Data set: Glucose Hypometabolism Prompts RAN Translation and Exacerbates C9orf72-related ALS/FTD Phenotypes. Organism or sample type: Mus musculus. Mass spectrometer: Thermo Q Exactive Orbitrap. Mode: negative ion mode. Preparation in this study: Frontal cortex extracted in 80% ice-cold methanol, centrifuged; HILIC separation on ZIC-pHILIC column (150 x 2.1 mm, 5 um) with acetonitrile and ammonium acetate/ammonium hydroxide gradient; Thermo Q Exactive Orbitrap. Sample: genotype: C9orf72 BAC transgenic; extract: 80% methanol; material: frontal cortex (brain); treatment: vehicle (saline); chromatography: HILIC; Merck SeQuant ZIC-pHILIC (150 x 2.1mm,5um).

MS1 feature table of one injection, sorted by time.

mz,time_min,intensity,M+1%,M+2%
116.929,17.42,2.2e5,-,-
256.991,17.42,1.8e5,-,-
195.906,17.42,1.5e5,-,-
305.023,17.42,6.7e4,-,-
94.030,17.42,5.4e4,-,-
229.954,17.42,4.9e4,-,-
192.911,17.42,4.6e4,-,-
231.949,17.42,2.5e4,-,-
210.932,17.44,8.6e4,-,-
143.021,17.44,4.0e4,-,-
387.026,17.44,3.5e4,-,-
119.031,17.46,2.9e4,-,-
138.020,17.48,1.3e5,-,-
299.001,17.48,5.7e4,-,-
286.912,17.48,5.0e4,-,-
328.984,17.48,2.9e4,-,-
239.140,17.48,2.7e4,-,-
137.004,17.50,3.2e5,-,-
313.931,17.50,1.2e5,-,-
292.946,17.50,7.0e4,-,-
310.902,17.50,6.0e4,-,-
236.953,17.50,3.3e4,-,-
237.950,17.50,2.4e4,-,-
125.900,17.50,2.2e4,-,-
235.953,17.53,3.2e5,-,-
232.925,17.53,2.2e5,-,-
263.035,17.53,1.1e5,-,-
181.009,17.53,8.3e4,-,-
233.978,17.53,4.6e4,-,-
213.026,17.53,4.6e4,-,-
109.041,17.55,1.4e5,-,-
246.981,17.55,5.4e4,-,-
